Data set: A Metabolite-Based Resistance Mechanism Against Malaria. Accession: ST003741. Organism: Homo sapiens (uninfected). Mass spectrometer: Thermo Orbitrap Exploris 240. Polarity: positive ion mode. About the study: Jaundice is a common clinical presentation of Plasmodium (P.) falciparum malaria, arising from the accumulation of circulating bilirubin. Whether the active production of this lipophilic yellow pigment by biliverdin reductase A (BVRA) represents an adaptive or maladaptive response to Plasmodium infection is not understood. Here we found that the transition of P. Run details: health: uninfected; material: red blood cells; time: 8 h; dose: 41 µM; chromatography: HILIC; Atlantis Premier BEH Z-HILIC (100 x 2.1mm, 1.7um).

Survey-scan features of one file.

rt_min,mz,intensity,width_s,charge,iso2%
11.33,330.073,6.2e5,8,1,-
11.33,171.149,2.6e5,124,-,-
11.33,352.054,9.2e4,10,-,-
11.34,194.117,3.9e5,26,-,-
11.34,346.046,1.5e5,8,1,-
11.34,615.174,6.6e4,6,-,-
11.37,494.811,2.8e5,4,-,-
11.39,797.211,6.8e4,7,-,-
11.42,890.705,1.1e5,4,-,-
11.42,890.882,6.8e4,7,-,-
11.44,113.107,4.2e5,23,-,-
11.44,841.222,6.7e4,6,-,-
11.45,74.098,1.2e5,15,-,-
11.48,309.129,1.4e5,8,1,-
11.48,797.106,9.1e4,7,-,-
11.48,252.107,8.8e4,7,-,-
11.56,494.811,6.1e5,4,1,-
11.56,185.128,3.3e5,8,-,-
11.56,303.883,2.8e5,4,-,-
11.56,470.811,1.8e5,4,-,-
11.56,535.837,1.1e5,6,-,-
11.56,492.816,1.1e5,7,-,-
11.56,511.837,9.1e4,7,-,-
11.56,158.961,8.4e4,11,-,-
11.56,512.821,7.8e4,9,-,-
11.56,453.784,7.4e4,6,-,-
11.61,194.117,3.5e5,4,-,-
11.61,474.103,1.2e5,7,1,-
11.61,841.500,8.1e4,9,-,-
11.62,102.128,2.8e5,26,-,-
11.64,114.066,3.6e5,87,-,-
11.64,890.705,1.6e5,6,-,-
11.64,890.941,1.4e5,5,-,-
11.65,841.389,2.0e5,4,-,-
11.65,841.277,1.3e5,6,-,-
11.65,146.165,1.0e5,6,-,-
11.65,890.647,1.0e5,6,-,-
11.67,186.981,2.2e5,16,-,-
11.67,890.823,1.7e5,5,-,-
11.67,841.167,1.5e5,8,-,-
11.70,184.985,5.6e5,91,-,-
11.70,411.296,1.2e5,19,1,-
11.71,137.046,1.0e5,11,-,-
11.71,535.837,7.5e4,5,-,-
11.71,370.246,6.9e4,12,-,-
11.73,494.811,4.2e5,5,1,-
11.73,303.883,1.9e5,5,-,-
11.73,470.811,1.2e5,5,-,-
11.73,158.961,8.2e4,7,-,-
11.74,167.154,1.5e5,176,-,-
11.74,114.091,1.3e5,143,-,-
11.74,797.000,1.2e5,19,-,-
11.74,890.528,8.3e4,11,-,-
11.76,102.127,2.8e5,8,1,-
11.76,206.650,1.1e5,18,-,-
11.77,113.107,4.1e5,12,1,-
11.77,180.131,1.3e5,7,-,-
11.77,841.110,1.1e5,7,3,-
11.79,194.117,3.7e5,13,-,-
11.79,393.018,1.6e5,17,-,-
11.79,797.106,1.3e5,15,-,-
11.79,306.093,1.3e5,7,-,-
11.79,841.389,1.3e5,6,-,-
11.79,428.027,9.1e4,18,-,-
11.79,446.260,7.7e4,8,-,-
11.81,841.277,2.2e5,13,-,-
11.81,357.264,2.2e5,11,1,-
11.81,357.261,2.1e5,11,1,-
11.81,890.646,1.9e5,5,-,-
11.81,890.941,1.7e5,5,-,-
11.81,797.211,1.1e5,5,-,-
11.81,179.627,1.0e5,14,-,-
11.81,490.250,8.0e4,7,-,-
11.81,199.641,7.3e4,7,-,-
11.81,757.301,7.3e4,9,-,-
11.81,797.369,6.7e4,7,-,-
11.82,358.246,3.7e5,14,-,-
11.82,408.992,8.4e4,16,-,-
11.84,697.100,5.8e5,12,1,6
11.84,184.985,4.8e5,4,-,-
11.84,387.010,2.3e5,16,-,-
11.84,719.082,2.0e5,13,1,-
11.84,292.096,1.7e5,7,-,-
11.84,796.947,1.4e5,6,-,-
11.84,447.971,6.6e4,14,-,-
11.85,134.045,5.1e5,4,1,-
11.85,428.286,2.3e5,10,1,-
11.85,303.067,9.6e4,6,-,-
11.85,394.112,7.7e4,17,-,-
11.85,344.227,6.9e4,317,-,-
11.87,137.046,6.7e5,16,1,-
11.87,503.179,1.1e5,12,-,-
11.87,797.158,9.9e4,12,-,-
11.87,432.056,6.5e4,6,-,-
11.88,273.988,2.0e5,6,-,-
11.88,797.316,8.3e4,9,-,-
11.88,757.451,7.7e4,8,-,-
11.88,349.068,7.3e4,12,-,-
11.90,232.961,1.9e5,6,-,-
11.90,138.058,1.3e5,8,-,-
11.91,482.091,3.7e5,8,1,-
11.91,841.444,2.1e5,9,-,-
11.91,797.053,1.9e5,10,-,-
11.91,350.051,1.4e5,14,-,-
11.91,88.039,8.0e4,7,-,-
11.91,349.039,6.6e4,11,-,-
11.93,841.333,1.3e5,7,-,-
11.95,890.764,1.7e5,6,-,-
11.95,841.389,1.6e5,10,-,-
11.95,335.063,1.2e5,39,-,-
11.95,374.301,9.5e4,18,-,-
11.95,797.263,7.7e4,14,-,-
11.96,336.140,1.8e5,7,1,-
11.98,249.108,1.7e5,7,-,-
11.98,841.111,1.0e5,4,-,-
12.01,194.117,3.9e5,5,-,-
12.02,841.222,1.8e5,15,-,-
12.02,841.054,1.2e5,10,-,-
12.04,494.811,4.2e5,7,-,-
12.04,303.883,1.9e5,7,-,-
12.04,470.811,1.2e5,7,-,-
12.04,492.816,7.4e4,7,-,-
12.07,175.144,4.2e5,8,1,-
12.07,504.123,1.2e5,11,1,-
12.09,254.993,5.0e5,7,1,-
12.09,261.013,1.7e5,8,-,-
12.09,425.196,9.7e4,32,-,-
12.09,535.837,7.3e4,7,-,-
12.09,211.004,6.8e4,7,-,-
12.09,206.025,6.7e4,8,-,-
12.12,115.088,1.9e5,8,-,-
12.12,110.071,1.5e5,9,-,-
12.12,258.002,1.1e5,10,-,-
12.12,274.103,8.7e4,7,-,-
12.12,161.093,7.8e4,8,-,-
12.13,111.055,8.4e4,15,-,-
12.15,841.389,1.4e5,6,-,-
12.15,189.155,1.4e5,7,-,-
12.15,178.058,1.4e5,9,-,-
12.15,890.705,1.4e5,7,-,-
12.15,260.196,6.7e4,8,-,-
12.16,130.086,1.7e5,9,-,-
12.16,890.941,1.2e5,6,-,-
12.16,797.159,1.1e5,6,-,-
12.16,797.053,9.6e4,9,-,-
12.16,891.001,7.9e4,10,-,-
12.18,194.117,3.6e5,9,-,-
12.18,243.143,3.2e5,5,-,-
12.21,841.555,1.8e5,5,-,-
12.21,797.264,1.0e5,13,-,-
12.22,74.098,1.3e5,9,-,-
12.27,494.811,4.4e5,4,-,-
12.27,303.883,2.4e5,5,-,-
12.27,470.811,1.1e5,6,-,-
12.27,492.816,8.6e4,6,-,-
12.27,73.791,7.7e4,4,-,-
12.29,657.373,9.8e4,14,2,-
12.30,686.097,3.3e5,7,1,-
12.30,656.882,8.0e4,20,-,-
12.32,73.791,1.9e5,5,-,-
12.36,891.001,1.8e5,6,-,-
12.36,263.052,1.0e5,17,-,-
12.38,146.165,4.4e5,15,1,-
12.38,194.117,3.5e5,16,-,-
12.38,797.159,3.4e5,4,-,-
12.38,797.212,1.6e5,10,-,-
12.38,841.055,1.5e5,7,-,-
12.38,841.612,1.4e5,15,-,-
12.38,757.250,1.0e5,3,-,-
12.38,796.842,7.4e4,9,-,-
12.40,841.500,2.1e5,13,-,-
12.43,757.301,1.1e5,13,-,-
12.43,182.985,7.7e4,143,-,-
12.44,184.985,5.5e5,290,-,-
12.44,890.765,3.5e5,6,-,-
12.44,205.154,1.3e5,11,-,-
12.44,300.062,1.1e5,6,-,-
12.44,841.667,7.2e4,14,-,-
12.46,841.278,3.8e5,6,-,-
12.46,841.389,3.4e5,6,-,-
12.46,890.706,3.2e5,6,-,-
12.46,841.167,2.9e5,5,1,-
12.46,797.106,2.8e5,5,-,-
12.46,841.111,1.7e5,7,3,-
12.46,796.948,1.7e5,6,-,-
12.46,284.206,1.4e5,308,-,-
12.46,796.895,1.3e5,11,-,-
12.46,891.118,1.3e5,4,-,-
12.46,797.317,1.2e5,6,-,-
12.46,799.317,7.8e4,8,-,-
12.46,843.556,7.5e4,7,3,-
12.47,841.222,4.6e5,5,-,-
12.47,890.647,3.3e5,9,-,-
12.47,797.158,2.1e5,5,-,-
12.47,797.000,2.1e5,12,-,-
12.47,890.883,2.1e5,6,1,-
12.47,757.351,1.1e5,6,-,-
12.47,797.264,1.1e5,9,-,-
12.47,797.369,9.7e4,11,1,-
12.47,759.350,9.4e4,3,-,-
12.47,891.236,6.6e4,6,-,-
12.49,841.333,4.2e5,6,-,-
12.49,890.823,3.1e5,6,-,-
12.49,797.053,2.6e5,6,-,-
12.49,890.588,2.3e5,6,-,-
12.49,891.059,1.4e5,11,-,-
12.49,890.530,1.4e5,5,-,-
12.49,891.000,1.2e5,6,-,-
12.49,890.469,1.1e5,5,-,-
12.49,841.055,9.3e4,6,2,-
12.49,757.201,8.5e4,12,-,-
12.50,890.941,2.2e5,11,-,-
12.50,840.332,7.0e4,17,-,-
12.58,274.103,8.4e4,6,-,-
12.64,194.117,3.3e5,11,-,-
12.67,890.824,2.4e5,20,-,-
12.67,757.452,7.8e4,14,-,-
12.67,757.201,7.7e4,9,-,-
12.70,757.251,9.1e4,11,-,-
12.72,841.055,9.8e4,9,-,-
12.74,890.765,3.2e5,13,-,-
12.74,890.647,1.9e5,15,-,-
12.74,797.054,1.7e5,13,-,-
12.74,796.948,1.6e5,9,-,-
12.74,797.264,1.4e5,11,-,-
12.74,797.212,1.3e5,19,-,-
12.74,796.843,8.3e4,6,-,-
12.74,757.301,8.3e4,20,-,-
12.75,757.352,9.6e4,7,-,-
12.75,797.317,9.1e4,18,-,-
12.75,799.264,6.8e4,9,-,-
12.77,757.151,9.3e4,11,-,-
12.78,188.176,1.7e5,7,-,-
12.78,891.059,1.1e5,8,-,-
12.78,213.090,8.4e4,7,-,-
12.80,146.165,3.9e5,9,1,-
12.80,841.389,3.4e5,14,-,-
12.80,841.222,3.4e5,15,-,-
12.80,841.334,3.3e5,11,1,12
12.80,194.117,3.3e5,4,-,-
12.80,890.883,3.0e5,7,-,-
12.80,841.278,2.7e5,15,-,-
12.80,796.895,2.6e5,4,-,-
12.80,841.167,2.5e5,13,3,-
12.80,841.111,2.5e5,10,3,-
12.80,797.159,2.4e5,8,1,19
12.80,186.981,2.2e5,235,-,-
12.80,797.001,2.1e5,11,-,-
12.80,890.588,2.0e5,14,-,-
12.80,890.941,1.8e5,7,-,-
12.80,243.157,1.8e5,10,2,-
12.80,841.613,1.5e5,9,-,-
12.80,797.370,1.2e5,9,1,-
12.80,890.470,9.4e4,14,-,-
12.80,841.669,8.4e4,6,-,-
12.80,757.401,8.3e4,5,-,-
12.80,841.722,8.2e4,4,-,-
12.80,838.662,7.3e4,7,-,-
12.80,799.211,7.1e4,7,-,-
12.81,890.706,2.6e5,6,-,-
12.81,890.530,1.1e5,14,-,-
12.85,797.106,1.7e5,21,-,-
12.94,375.321,1.9e5,37,1,-
12.95,399.144,3.0e5,7,1,-
13.00,846.720,6.7e4,18,-,-
13.05,175.122,5.5e5,7,-,-
13.05,70.065,3.4e5,6,-,-
13.05,175.125,2.0e5,8,-,-
13.05,841.556,1.2e5,16,-,-
13.05,273.138,7.3e4,48,-,-
13.06,797.106,2.2e5,14,-,-
13.06,890.823,2.1e5,8,-,-
13.06,890.470,9.3e4,10,-,-
13.06,393.339,7.3e4,49,-,-
13.06,846.775,6.9e4,9,-,-
13.08,158.092,2.6e5,7,-,-
13.08,447.207,1.4e5,7,-,-
13.08,757.351,1.0e5,17,-,-
13.08,182.136,1.0e5,7,-,-
13.08,567.166,1.0e5,7,-,-
13.08,852.138,9.9e4,8,-,-
13.08,857.368,9.8e4,11,-,-
13.08,342.624,8.2e4,13,-,-
13.08,841.000,7.4e4,10,-,-
13.08,846.832,6.7e4,14,-,-
13.08,524.969,6.7e4,10,-,-
13.08,852.808,6.6e4,6,-,-
13.08,842.388,6.5e4,6,-,-
13.09,349.230,5.9e5,6,1,-
13.09,130.097,3.4e5,9,-,-
13.09,180.135,3.2e5,6,-,-
13.09,197.101,3.1e5,10,-,-
13.09,295.077,2.6e5,11,-,-
13.09,127.098,2.5e5,13,-,-
13.09,129.113,2.0e5,10,-,-
13.09,112.087,1.6e5,9,-,-
13.09,891.000,1.5e5,6,-,-
13.09,157.108,1.2e5,7,-,-
13.09,757.251,1.2e5,9,-,-
13.09,355.250,1.1e5,7,-,-
13.09,857.468,7.0e4,7,-,-
13.11,375.223,1.1e5,7,-,-
13.11,213.075,9.7e4,11,-,-
13.11,145.108,8.8e4,8,-,-
13.12,841.612,1.2e5,7,-,-
13.12,757.151,1.1e5,14,-,-
13.12,797.370,7.4e4,15,-,-
13.12,852.640,7.4e4,9,-,-
13.12,889.705,7.2e4,8,-,-
13.12,840.443,6.7e4,9,-,-
13.12,852.473,6.7e4,14,-,-
13.14,889.763,8.4e4,8,-,-
13.14,799.369,7.1e4,17,-,-
13.15,797.001,1.5e5,12,-,-
13.17,236.957,9.7e4,49,-,-
13.20,293.907,8.4e4,30,-,-
13.20,391.884,7.5e4,26,-,-
13.22,249.071,1.1e5,8,-,-
13.22,190.957,9.2e4,25,-,-
13.22,332.884,8.4e4,19,-,-
13.22,841.055,7.3e4,18,-,-
13.22,452.843,6.7e4,15,-,-
13.23,430.861,2.0e5,15,-,-
13.23,188.957,9.7e4,29,-,-
13.23,373.911,9.5e4,19,-,-
13.26,431.072,4.5e5,7,1,-
13.26,308.064,1.2e5,7,-,-
13.26,218.984,9.7e4,53,-,-
13.26,275.934,7.9e4,37,-,-
13.33,797.264,1.1e5,7,-,-
13.34,797.054,2.2e5,6,-,-
13.34,799.264,8.2e4,6,-,-
13.39,841.556,1.8e5,7,-,-
13.40,118.086,4.6e5,203,-,-
13.40,130.086,4.3e5,7,1,-
13.40,136.106,1.4e5,7,-,-
13.42,169.095,1.2e5,9,-,-
13.42,891.059,1.1e5,6,-,-
13.43,89.097,4.0e5,10,-,-
13.46,194.117,4.3e5,63,-,-
13.46,846.721,8.8e4,12,-,-
13.46,802.420,7.6e4,9,-,-
13.49,843.611,6.6e4,16,-,-
13.53,425.196,1.5e5,9,1,-
13.53,205.118,1.4e5,6,-,-
13.53,757.452,1.1e5,9,-,-
13.54,262.139,9.9e4,8,-,-
13.56,241.031,6.8e4,7,-,-
13.57,349.208,8.8e4,7,-,-
13.60,489.114,9.1e4,8,-,-
13.62,337.171,1.9e5,16,-,-
13.62,896.586,8.5e4,7,-,-
13.62,796.368,7.3e4,6,-,-
13.63,74.097,2.4e5,4,-,-
13.66,846.666,6.8e4,6,-,-
13.71,351.206,3.5e5,7,1,-
13.71,841.000,2.0e5,4,-,-
13.71,888.058,1.1e5,9,-,-
13.71,896.704,8.9e4,10,-,-
13.71,374.301,8.8e4,8,-,-
13.71,896.409,8.6e4,9,-,-
13.71,721.335,7.2e4,7,-,-
13.71,896.350,6.8e4,17,-,-
13.71,840.556,6.6e4,16,-,-
13.73,841.722,1.5e5,9,2,-
13.73,893.410,7.2e4,14,-,-
13.74,891.177,2.0e5,6,-,-
13.74,843.834,1.4e5,7,-,-
13.74,721.287,1.3e5,7,-,-
13.74,896.586,1.2e5,8,-,-
13.74,892.235,1.1e5,11,-,-
13.74,155.079,1.0e5,9,-,-
13.74,385.145,9.8e4,6,-,-
13.74,373.014,9.6e4,11,-,-
13.74,759.452,9.4e4,9,-,-
13.74,891.824,8.4e4,7,1,-
13.74,796.158,7.5e4,4,-,-
13.74,275.038,7.5e4,9,-,-
13.74,890.116,7.2e4,6,-,-
13.74,842.055,7.1e4,13,-,-
13.74,850.447,7.1e4,14,-,-
13.74,759.603,6.7e4,6,-,-
13.76,225.126,5.4e5,8,-,-
13.76,184.073,3.1e5,92,-,-
13.76,357.216,2.2e5,5,-,-
13.76,138.114,1.8e5,6,-,-
13.76,799.370,1.5e5,13,-,-
13.76,203.223,1.3e5,4,-,-
13.76,483.122,1.2e5,7,-,-
13.76,838.941,1.2e5,9,-,-
13.76,321.106,9.7e4,6,-,-
13.76,796.737,9.0e4,7,-,-
13.76,265.187,8.5e4,6,-,-
13.76,846.998,8.3e4,7,-,-
13.76,103.123,6.6e4,20,-,-
13.77,890.469,2.2e5,11,-,-
13.77,134.094,1.7e5,6,-,-
13.77,840.387,1.0e5,9,-,-
13.77,796.316,9.0e4,13,-,-
13.77,891.939,8.3e4,11,-,-
